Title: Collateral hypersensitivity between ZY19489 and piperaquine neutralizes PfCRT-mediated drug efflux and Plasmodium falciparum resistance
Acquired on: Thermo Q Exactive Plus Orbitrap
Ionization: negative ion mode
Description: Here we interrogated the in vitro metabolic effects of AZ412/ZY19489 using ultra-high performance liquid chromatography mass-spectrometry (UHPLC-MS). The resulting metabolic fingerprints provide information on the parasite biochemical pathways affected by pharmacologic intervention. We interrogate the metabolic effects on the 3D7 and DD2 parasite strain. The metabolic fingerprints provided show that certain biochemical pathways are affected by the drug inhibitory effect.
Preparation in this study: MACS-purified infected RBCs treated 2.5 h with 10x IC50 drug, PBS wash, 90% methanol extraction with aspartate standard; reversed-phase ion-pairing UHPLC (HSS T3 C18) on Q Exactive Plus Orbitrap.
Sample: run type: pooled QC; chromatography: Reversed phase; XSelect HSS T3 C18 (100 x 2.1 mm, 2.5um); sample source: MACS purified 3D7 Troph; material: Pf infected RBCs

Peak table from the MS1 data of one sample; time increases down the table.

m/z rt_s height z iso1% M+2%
367.298 1121 6.3e5 1 23 -
250.182 1121 1.6e5 1 17 -
352.214 1121 1.5e5 1 23 -
294.245 1121 1.1e5 - - -
299.279 1121 8.2e4 - - -
409.345 1121 8.1e4 - - -
337.287 1122 1.9e5 1 24 -
469.366 1122 1.9e5 1 26 -
354.193 1122 1.0e5 - - -
364.197 1122 6.0e4 - - -
348.202 1122 2.6e5 1 13 -
347.205 1122 1.2e5 - - -
401.340 1123 6.0e5 1 23 -
342.194 1123 2.2e5 1 17 -
332.166 1124 1.6e5 1 18 33
285.183 1124 1.2e5 - - -
362.181 1124 5.8e4 - - -
256.156 1124 6.1e5 1 14 -
260.046 1124 7.2e4 - - -
509.361 1125 2.7e5 1 29 -
319.217 1125 1.6e5 - - -
396.219 1125 8.1e4 - - -
510.393 1125 6.9e4 - - -
395.223 1125 5.8e4 - - -
266.177 1126 6.0e5 - - -
362.199 1126 1.6e5 - - -
320.182 1126 8.6e4 - - -
404.282 1126 7.2e4 - - -
284.151 1127 3.3e5 1 13 -
252.198 1127 2.9e5 1 17 -
395.293 1127 2.8e5 1 23 -
267.209 1127 1.7e5 1 18 -
250.146 1127 1.5e5 - - -
347.212 1127 1.2e5 - - -
307.042 1127 6.6e4 - - -
255.172 1128 1.2e5 - - -
299.199 1128 1.8e5 - - -
330.194 1128 1.1e5 - - -
269.140 1128 8.2e4 - - -
331.225 1128 7.6e4 - - -
333.202 1128 6.1e4 - - -
264.161 1129 1.8e5 1 18 -
328.178 1129 1.4e5 - - -
338.271 1129 1.0e5 - - -
305.188 1129 8.6e4 - - -
345.277 1129 7.9e4 - - -
336.183 1129 7.2e4 - - -
327.266 1129 7.0e4 - - -
443.387 1129 6.4e4 - - -
365.282 1129 6.2e4 - - -
335.199 1129 6.1e4 - - -
362.219 1129 6.1e4 - - -
278.141 1129 6.0e4 - - -
294.209 1130 2.3e5 1 18 56
291.172 1130 1.9e5 - - -
353.050 1130 9.5e4 - - -
331.180 1130 1.7e5 - - -
411.240 1130 1.5e5 1 21 -
522.356 1130 1.1e5 1 28 -
354.303 1130 1.1e5 - - -
389.289 1130 6.8e4 - - -
413.303 1131 6.6e5 1 22 -
385.309 1131 5.5e5 1 23 -
566.456 1131 2.4e5 1 34 -
329.192 1131 2.9e5 - - -
473.325 1131 2.4e5 1 24 -
390.286 1131 1.2e5 - - -
358.205 1131 1.1e5 - - -
378.191 1131 8.3e4 - - -
329.282 1131 6.4e4 - - -
392.176 1131 6.0e4 - - -
636.498 1131 5.9e4 - - -
282.149 1132 3.4e5 1 17 34
292.178 1133 3.7e5 1 18 -
580.471 1133 3.4e5 1 36 -
536.372 1133 1.6e5 1 26 -
594.451 1133 6.4e4 - - -
434.312 1133 6.0e4 - - -
487.341 1133 5.8e5 1 27 -
252.161 1133 3.5e5 1 17 -
353.318 1133 1.2e5 - - -
386.329 1133 1.0e5 - - -
374.178 1133 9.8e4 - - -
360.183 1133 9.7e4 - - -
489.296 1133 8.5e4 - - -
268.229 1133 7.0e4 - - -
294.220 1133 6.7e4 - - -
470.325 1133 6.6e4 - - -
322.165 1134 4.2e5 1 17 -
467.314 1134 4.0e5 1 24 -
453.371 1134 3.9e5 1 28 -
537.356 1134 3.5e5 1 28 -
393.350 1134 2.0e5 1 27 -
539.372 1134 1.6e5 1 31 -
469.330 1134 1.6e5 1 28 -
521.361 1134 1.5e5 - - -
523.377 1134 1.5e5 1 37 -
438.108 1134 1.4e5 - - -
543.367 1134 1.4e5 1 32 -
503.312 1134 1.4e5 - - -
344.194 1134 1.4e5 - - -
310.167 1134 1.2e5 - - -
484.341 1134 1.1e5 - - -
336.150 1134 1.1e5 - - -
553.388 1134 1.1e5 - - -
390.249 1134 1.0e5 - - -
254.213 1134 9.4e4 - - -
373.182 1134 8.3e4 - - -
276.138 1134 8.0e4 - - -
329.171 1134 7.6e4 - - -
550.388 1134 7.4e4 - - -
373.142 1134 6.6e4 - - -
366.193 1134 6.4e4 - - -
418.185 1134 6.3e4 - - -
538.388 1134 6.3e4 - - -
464.315 1134 6.2e4 - - -
253.145 1134 6.2e5 1 17 -
451.356 1134 5.6e5 1 29 -
266.213 1134 5.4e5 1 15 -
325.214 1134 3.0e5 1 18 -
280.157 1134 1.1e5 - - -
416.228 1134 7.6e4 - - -
494.314 1134 6.8e4 - - -
360.202 1134 6.6e4 - - -
341.209 1135 3.1e5 1 17 -
350.235 1135 2.5e5 1 21 -
357.277 1135 1.6e5 1 22 -
519.346 1135 1.6e5 1 27 -
359.171 1135 9.3e4 - - -
341.986 1135 9.2e4 - - -
593.383 1135 7.4e4 - - -
401.216 1136 4.1e5 1 14 37
360.294 1136 1.8e5 - - -
430.205 1136 1.2e5 - - -
277.193 1136 1.1e5 - - -
429.208 1136 8.6e4 - - -
551.372 1136 8.5e4 - - -
540.403 1136 7.9e4 - - -
498.356 1136 7.3e4 - - -
312.230 1136 6.6e4 - - -
935.228 1136 6.2e4 1 67 -
271.156 1136 6.8e4 - - -
505.330 1136 6.5e4 - - -
318.906 1137 3.4e5 - - -
281.188 1137 1.7e5 - - -
320.903 1137 1.7e5 - - -
314.154 1137 1.2e5 - - -
386.218 1137 7.3e4 - - -
257.188 1137 3.8e5 1 14 -
316.909 1137 2.5e5 - - -
293.165 1137 2.0e5 - - -
420.277 1137 1.5e5 1 33 -
318.229 1137 9.5e4 - - -
477.178 1137 7.8e4 - - -
295.162 1137 6.1e4 - - -
370.225 1138 4.2e5 1 22 -
388.272 1138 1.6e5 - - -
481.403 1138 1.1e5 - - -
372.277 1138 8.7e4 - - -
411.324 1138 7.1e4 - - -
469.402 1138 6.6e4 - - -
406.244 1138 6.1e4 - - -
382.261 1138 6.1e4 - - -
301.214 1138 5.0e5 1 16 -
370.261 1138 3.8e5 1 22 -
397.308 1138 2.4e5 1 25 -
383.293 1138 1.6e5 - - -
289.167 1138 1.1e5 - - -
452.303 1138 1.0e5 - - -
277.170 1138 1.0e5 - - -
422.293 1138 7.4e4 - - -
307.180 1138 6.3e4 - - -
429.298 1139 2.0e5 1 23 -
305.174 1139 9.3e4 - - -
352.251 1139 9.1e4 - - -
354.266 1139 8.0e4 - - -
437.304 1139 7.8e4 - - -
382.309 1139 7.8e4 - - -
387.324 1139 7.3e4 - - -
336.215 1139 6.2e4 - - -
453.335 1139 5.8e4 - - -
441.335 1140 1.8e5 1 23 -
303.193 1140 1.6e5 - - -
255.172 1140 1.5e5 - - -
412.272 1140 1.2e5 1 24 -
409.345 1140 6.9e4 - - -
424.308 1140 3.1e5 1 28 -
357.313 1140 6.7e4 - - -
299.151 1140 6.4e4 - - -
292.204 1140 5.8e4 - - -
309.172 1141 6.1e4 - - -
461.183 1141 9.1e4 - - -
305.050 1141 9.0e4 - - -
426.343 1141 5.9e4 - - -
318.185 1142 5.6e5 1 18 33
509.361 1142 2.1e5 1 31 -
344.209 1142 1.1e5 - - -
388.246 1142 9.9e4 - - -
565.424 1142 8.7e4 - - -
269.140 1142 8.3e4 - - -
388.233 1143 4.0e5 1 16 -
293.188 1143 2.4e5 1 16 -
387.237 1143 1.7e5 - - -
415.355 1143 1.5e5 1 29 -
301.186 1143 7.7e4 - - -
497.397 1143 6.3e4 - - -
347.212 1143 1.1e5 - - -
340.287 1143 9.1e4 - - -
310.276 1143 7.5e4 - - -
484.377 1143 6.9e4 - - -
510.392 1143 6.3e4 - - -
283.156 1143 6.1e4 - - -
309.183 1144 1.0e5 - - -
384.196 1144 9.2e4 - - -
329.210 1144 8.8e4 - - -
298.167 1144 1.6e5 - - -
262.146 1144 1.1e5 - - -
352.191 1144 1.0e5 - - -
414.299 1144 7.0e4 - - -
327.230 1145 4.0e5 1 20 -
251.214 1145 2.8e5 1 18 -
376.235 1145 1.4e5 - - -
304.214 1145 9.5e4 - - -
366.302 1146 4.9e5 1 20 -
445.188 1146 4.8e5 1 24 -
291.185 1146 2.4e5 - - -
329.217 1146 1.5e5 - - -
361.228 1146 9.2e4 - - -
293.183 1146 8.3e4 - - -
297.148 1146 7.1e4 - - -
386.292 1146 6.5e4 - - -
335.170 1146 5.9e4 - - -
329.177 1146 5.9e4 - - -
308.261 1146 2.4e5 1 21 -
304.170 1146 1.7e5 - - -
467.162 1146 9.7e4 - - -
487.256 1146 8.1e4 - - -
267.209 1147 1.1e5 - - -
338.271 1147 4.6e5 1 23 -
255.209 1147 2.7e5 1 16 -
278.154 1147 2.2e5 - - -
525.392 1147 1.2e5 - - -
511.377 1147 1.2e5 - - -
498.393 1147 7.2e4 - - -
490.265 1147 6.5e4 - - -
485.361 1148 6.2e5 1 28 -
347.205 1148 4.7e5 1 12 26
324.180 1148 2.6e5 - - -
469.330 1148 2.5e5 1 32 -
471.261 1148 1.8e5 1 25 -
338.165 1148 1.7e5 - - -
267.172 1148 1.2e5 - - -
542.419 1148 9.3e4 - - -
541.387 1148 8.6e4 - - -
524.408 1148 8.1e4 - - -
356.282 1148 8.1e4 - - -
935.228 1148 7.9e4 - - -
483.345 1148 7.7e4 - - -
280.151 1148 7.3e4 - - -
369.249 1148 6.1e4 - - -
306.172 1148 6.1e4 - - -
362.230 1148 5.9e4 - - -
334.251 1149 6.7e5 1 19 -
368.318 1149 6.2e5 1 22 -
300.183 1149 4.4e5 - - -
304.195 1149 1.0e5 - - -
553.387 1149 4.9e5 1 31 -
316.233 1149 2.1e5 - - -
250.218 1149 1.8e5 - - -
317.201 1149 1.7e5 - - -
271.204 1149 1.4e5 - - -
526.460 1149 1.1e5 - - -
397.236 1149 6.8e4 - - -
420.223 1149 6.3e4 - - -
400.290 1149 6.1e4 - - -
416.228 1150 5.5e5 1 19 -
372.221 1150 5.0e5 1 17 -
346.180 1150 2.7e5 1 16 32
621.414 1150 1.8e5 1 33 -
451.356 1150 1.8e5 1 28 -
371.225 1150 9.5e4 - - -
582.487 1150 9.4e4 - - -
539.372 1150 9.2e4 - - -
367.225 1150 8.6e4 - - -
269.224 1150 6.3e4 - - -
329.246 1150 6.7e5 1 18 -
415.232 1150 2.7e5 - - -
406.191 1150 2.1e5 - - -
392.207 1150 1.7e5 - - -
434.311 1150 1.4e5 - - -
537.356 1150 1.3e5 - - -
566.419 1150 8.2e4 - - -
650.513 1150 7.9e4 - - -
290.154 1150 7.0e4 - - -
610.446 1150 6.7e4 - - -
566.455 1150 6.4e4 - - -
318.193 1150 6.2e4 - - -
319.198 1150 5.9e4 - - -
305.201 1151 1.2e5 - - -
313.167 1151 1.2e5 - - -
433.315 1151 5.9e4 - - -
294.172 1151 5.5e5 1 17 -
385.308 1151 2.4e5 - - -
389.246 1151 1.3e5 - - -
283.240 1151 6.7e4 - - -
319.217 1152 5.2e5 1 15 32
365.246 1152 3.1e5 1 25 -
346.261 1152 2.8e5 1 20 15
411.240 1152 2.3e5 1 24 -
362.256 1152 1.1e5 - - -
481.402 1152 7.0e4 - - -
322.217 1152 6.8e4 - - -
417.320 1152 6.7e4 - - -
652.602 1152 6.4e4 - - -
373.313 1153 2.6e5 1 18 87
395.329 1153 2.2e5 1 25 -
408.280 1153 1.9e5 - - -
418.317 1153 1.4e5 - - -
394.295 1153 1.3e5 - - -
362.971 1153 8.7e4 - - -
325.203 1153 6.0e4 - - -
295.156 1153 9.2e4 - - -
350.175 1154 7.6e4 - - -
353.209 1154 7.6e4 - - -
332.245 1154 3.5e5 1 21 -
315.266 1154 3.5e5 1 21 -
309.256 1154 2.7e5 1 21 -
426.324 1154 1.4e5 - - -
341.198 1154 1.0e5 - - -
541.460 1154 9.0e4 - - -
267.161 1154 7.1e4 - - -
416.322 1154 6.8e4 - - -
296.224 1154 6.3e4 - - -
264.138 1155 2.9e5 - - -
281.177 1155 2.6e5 1 17 -
380.209 1155 1.7e5 - - -
391.275 1155 1.4e5 - - -
332.272 1155 1.3e5 - - -
579.512 1155 1.3e5 - - -
384.313 1155 1.1e5 - - -
382.309 1155 8.3e4 - - -
324.182 1155 7.5e4 - - -
467.350 1155 7.4e4 - - -
336.303 1155 7.2e4 - - -
371.264 1155 7.0e4 - - -
292.157 1155 6.9e4 - - -
477.178 1155 6.3e4 - - -
577.424 1155 6.1e4 - - -
302.190 1155 5.7e5 1 26 28
330.185 1155 2.9e5 1 17 -
385.236 1155 1.2e5 - - -
408.313 1155 1.0e5 - - -
283.204 1155 9.4e4 - - -
471.345 1155 7.7e4 - - -
535.377 1155 6.8e4 - - -
361.209 1155 6.8e4 - - -
269.140 1155 6.6e4 - - -
339.230 1156 6.0e5 1 18 -
353.282 1156 4.2e5 1 22 -
399.251 1156 3.4e5 1 20 -
323.235 1156 3.1e5 1 21 -
493.366 1156 1.7e5 - - -
360.202 1156 1.6e5 - - -
313.222 1156 1.5e5 - - -
394.225 1156 1.5e5 - - -
521.397 1156 1.2e5 - - -
359.206 1156 8.9e4 - - -
406.244 1156 7.8e4 - - -
521.361 1156 7.7e4 - - -
279.172 1156 6.9e4 - - -
335.170 1156 6.5e4 - - -
323.199 1156 6.1e4 - - -
549.392 1156 5.8e4 - - -
509.397 1157 2.2e5 1 28 -
359.212 1157 2.0e5 - - -
375.207 1157 1.6e5 - - -
537.392 1157 1.2e5 - - -
304.156 1157 9.0e4 - - -
578.418 1157 6.4e4 - - -
355.252 1157 6.4e4 - - -
260.143 1157 6.3e4 - - -
412.272 1157 5.3e5 1 25 -
275.187 1157 1.2e5 - - -
322.198 1157 6.9e4 - - -
333.256 1157 6.8e4 - - -
550.387 1157 6.1e4 - - -
373.264 1158 4.0e5 1 22 31
320.201 1158 2.1e5 - - -
460.030 1158 1.9e5 - - -
343.225 1158 1.5e5 - - -
388.227 1158 1.2e5 - - -
393.976 1158 9.3e4 - - -
402.250 1158 6.2e4 - - -
320.188 1158 5.9e4 - - -
402.007 1158 6.4e5 - - -
380.245 1158 5.9e5 1 20 -
316.250 1158 3.8e5 1 17 -
314.235 1158 3.7e5 1 18 -
316.169 1158 2.7e5 1 18 33
376.235 1158 2.5e5 1 22 -
